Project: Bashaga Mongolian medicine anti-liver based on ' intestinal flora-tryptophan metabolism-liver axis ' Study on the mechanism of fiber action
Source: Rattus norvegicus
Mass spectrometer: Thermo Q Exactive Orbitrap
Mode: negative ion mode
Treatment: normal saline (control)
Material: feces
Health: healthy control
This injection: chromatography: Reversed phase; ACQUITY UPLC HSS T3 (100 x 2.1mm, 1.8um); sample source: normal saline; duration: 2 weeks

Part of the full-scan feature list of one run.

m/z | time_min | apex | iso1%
760.389 | 6.54 | 1.2e5 | -
264.944 | 6.54 | 3.6e4 | -
332.174 | 6.54 | 3.4e4 | -
523.240 | 6.58 | 5.1e5 | 21
877.531 | 6.58 | 4.5e5 | -
493.354 | 6.58 | 2.5e5 | 27
581.169 | 6.58 | 2.1e5 | -
555.177 | 6.58 | 2.0e5 | -
391.216 | 6.58 | 1.6e5 | -
125.872 | 6.58 | 1.5e5 | -
568.219 | 6.58 | 1.5e5 | -
606.173 | 6.58 | 1.5e5 | 31
215.868 | 6.58 | 1.3e5 | -
684.117 | 6.58 | 1.2e5 | -
685.365 | 6.58 | 1.1e5 | -
441.272 | 6.58 | 1.1e5 | -
496.221 | 6.58 | 9.4e4 | -
191.107 | 6.58 | 9.2e4 | -
528.159 | 6.58 | 8.9e4 | -
574.237 | 6.58 | 8.4e4 | -
879.537 | 6.58 | 8.1e4 | -
262.858 | 6.58 | 8.0e4 | -
536.191 | 6.58 | 8.0e4 | -
325.854 | 6.58 | 7.7e4 | -
259.816 | 6.58 | 7.3e4 | -
242.895 | 6.58 | 7.2e4 | -
579.190 | 6.58 | 6.8e4 | -
467.338 | 6.58 | 6.6e4 | -
196.926 | 6.58 | 6.5e4 | -
501.322 | 6.58 | 5.7e4 | -
246.864 | 6.58 | 5.5e4 | -
899.512 | 6.58 | 5.5e4 | -
377.200 | 6.58 | 5.3e4 | -
211.946 | 6.58 | 5.2e4 | -
424.783 | 6.58 | 5.1e4 | -
246.895 | 6.58 | 4.9e4 | -
326.830 | 6.58 | 4.8e4 | -
299.824 | 6.58 | 4.5e4 | -
701.107 | 6.58 | 4.5e4 | -
225.897 | 6.58 | 4.4e4 | -
147.917 | 6.58 | 3.9e4 | -
591.154 | 6.58 | 3.8e4 | -
109.566 | 6.58 | 3.7e4 | -
374.245 | 6.58 | 2.1e4 | -
179.935 | 6.58 | 2.0e4 | -
473.364 | 6.61 | 5.0e5 | 30
207.918 | 6.61 | 4.7e5 | -
193.910 | 6.61 | 3.5e5 | -
345.210 | 6.61 | 3.4e5 | 16
324.846 | 6.61 | 3.3e5 | -
307.856 | 6.61 | 3.0e5 | -
104.927 | 6.61 | 1.8e5 | -
323.223 | 6.61 | 1.7e5 | -
249.149 | 6.61 | 1.6e5 | -
314.817 | 6.61 | 1.5e5 | -
297.827 | 6.61 | 1.4e5 | -
308.864 | 6.61 | 1.3e5 | -
136.909 | 6.61 | 1.2e5 | -
487.307 | 6.61 | 1.1e5 | -
188.932 | 6.61 | 1.0e5 | -
244.897 | 6.61 | 8.8e4 | -
537.289 | 6.61 | 8.4e4 | -
197.910 | 6.61 | 7.9e4 | -
498.784 | 6.61 | 7.4e4 | -
182.896 | 6.61 | 7.1e4 | -
259.877 | 6.61 | 6.9e4 | -
443.280 | 6.61 | 6.9e4 | -
180.830 | 6.61 | 5.6e4 | -
517.317 | 6.61 | 5.5e4 | -
478.362 | 6.61 | 5.5e4 | -
252.916 | 6.61 | 5.3e4 | -
316.814 | 6.61 | 5.2e4 | -
287.799 | 6.61 | 5.1e4 | -
214.890 | 6.61 | 4.7e4 | -
145.930 | 6.61 | 4.3e4 | -
305.861 | 6.61 | 4.2e4 | -
143.938 | 6.61 | 4.2e4 | -
952.592 | 6.61 | 2.2e4 | -
268.825 | 6.61 | 2.1e4 | -
163.928 | 6.65 | 2.8e5 | -
723.381 | 6.65 | 2.6e5 | 32
178.833 | 6.65 | 1.5e5 | -
371.190 | 6.65 | 1.2e5 | -
251.846 | 6.65 | 1.1e5 | -
353.849 | 6.65 | 8.1e4 | -
334.864 | 6.65 | 4.7e4 | -
263.866 | 6.65 | 4.6e4 | -
249.892 | 6.65 | 4.6e4 | -
278.853 | 6.65 | 4.4e4 | -
322.851 | 6.65 | 4.3e4 | -
159.859 | 6.65 | 4.2e4 | -
187.928 | 6.65 | 4.1e4 | -
172.867 | 6.65 | 4.1e4 | -
216.853 | 6.65 | 4.0e4 | -
381.960 | 6.65 | 1.7e4 | -
134.046 | 6.65 | 1.6e4 | -
224.826 | 6.69 | 4.5e5 | -
102.947 | 6.69 | 3.9e5 | -
333.207 | 6.69 | 2.7e5 | -
205.839 | 6.69 | 2.2e5 | -
515.305 | 6.69 | 1.7e5 | -
511.273 | 6.69 | 1.6e5 | -
144.942 | 6.69 | 1.3e5 | -
415.270 | 6.69 | 1.1e5 | -
127.869 | 6.69 | 1.1e5 | -
359.223 | 6.69 | 9.9e4 | -
232.858 | 6.69 | 9.2e4 | -
342.844 | 6.69 | 7.3e4 | -
489.359 | 6.69 | 7.3e4 | -
393.265 | 6.69 | 6.6e4 | -
209.833 | 6.69 | 6.3e4 | -
349.867 | 6.69 | 5.5e4 | -
276.868 | 6.69 | 5.1e4 | -
451.306 | 6.69 | 4.8e4 | -
482.789 | 6.69 | 4.4e4 | -
201.906 | 6.69 | 4.2e4 | -
212.987 | 6.69 | 4.0e4 | -
271.228 | 6.69 | 3.4e4 | -
554.719 | 6.69 | 3.1e4 | -
341.234 | 6.72 | 6.3e4 | -
347.223 | 6.76 | 1.9e5 | -
485.328 | 6.76 | 1.7e5 | -
521.294 | 6.76 | 1.1e5 | -
499.309 | 6.76 | 5.8e4 | -
735.446 | 6.76 | 5.8e4 | -
434.267 | 6.79 | 4.8e5 | -
128.009 | 6.79 | 4.5e5 | -
500.279 | 6.79 | 3.9e5 | 40
457.332 | 6.79 | 3.4e5 | -
481.181 | 6.79 | 2.9e5 | -
521.243 | 6.79 | 2.5e5 | -
536.207 | 6.79 | 1.8e5 | -
265.217 | 6.79 | 1.4e5 | -
479.247 | 6.79 | 1.1e5 | -
188.861 | 6.79 | 9.8e4 | -
602.310 | 6.79 | 5.0e4 | -
328.053 | 6.79 | 3.8e4 | -
189.864 | 6.79 | 3.8e4 | -
375.179 | 6.83 | 4.7e5 | -
459.348 | 6.83 | 4.6e5 | 30
449.244 | 6.83 | 4.6e5 | 28
337.206 | 6.83 | 4.3e5 | -
643.323 | 6.83 | 4.2e5 | 29
459.076 | 6.83 | 4.2e5 | -
552.127 | 6.83 | 4.0e5 | 34
559.197 | 6.83 | 3.6e5 | 20
571.196 | 6.83 | 3.6e5 | -
523.310 | 6.83 | 3.3e5 | -
407.116 | 6.83 | 3.2e5 | -
390.114 | 6.83 | 2.8e5 | -
539.216 | 6.83 | 2.7e5 | -
468.033 | 6.83 | 2.6e5 | -
532.214 | 6.83 | 2.4e5 | -
489.215 | 6.83 | 2.3e5 | -
637.141 | 6.83 | 2.2e5 | -
153.899 | 6.83 | 1.9e5 | -
527.260 | 6.83 | 1.8e5 | -
582.334 | 6.83 | 1.7e5 | -
475.247 | 6.83 | 1.6e5 | -
556.121 | 6.83 | 1.6e5 | -
543.169 | 6.83 | 1.3e5 | -
544.250 | 6.83 | 1.2e5 | -
591.134 | 6.83 | 6.2e4 | -
357.229 | 6.83 | 5.6e4 | -
569.313 | 6.83 | 4.1e4 | -
123.007 | 6.83 | 3.8e4 | -
119.946 | 6.83 | 3.7e4 | -
401.088 | 6.83 | 3.6e4 | -
313.238 | 6.86 | 3.8e5 | -
612.330 | 6.86 | 1.6e5 | -
401.270 | 6.86 | 1.4e5 | -
385.223 | 6.86 | 1.2e5 | -
626.333 | 6.86 | 9.5e4 | -
253.145 | 6.86 | 8.3e4 | -
453.322 | 6.86 | 7.2e4 | -
605.204 | 6.86 | 5.1e4 | -
950.580 | 6.86 | 5.0e4 | -
176.842 | 6.86 | 2.7e4 | -
457.257 | 6.90 | 4.0e5 | -
489.195 | 6.90 | 3.9e5 | -
482.253 | 6.90 | 3.7e5 | -
277.181 | 6.90 | 3.6e5 | -
435.275 | 6.90 | 3.5e5 | -
438.023 | 6.90 | 1.2e5 | -
293.212 | 6.94 | 2.9e5 | -
494.253 | 6.94 | 1.5e5 | -
474.263 | 6.94 | 1.2e5 | -
504.310 | 6.94 | 1.1e5 | -
363.255 | 6.94 | 6.6e4 | -
222.913 | 6.94 | 6.1e4 | -
448.315 | 6.94 | 5.7e4 | -
567.390 | 6.94 | 5.1e4 | -
569.405 | 6.94 | 4.3e4 | -
461.328 | 6.97 | 4.1e5 | -
196.906 | 6.97 | 9.8e4 | -
487.343 | 6.97 | 9.3e4 | -
464.278 | 6.97 | 6.9e4 | -
138.906 | 6.97 | 4.2e4 | -
341.836 | 6.97 | 4.1e4 | -
250.858 | 6.97 | 1.6e4 | -
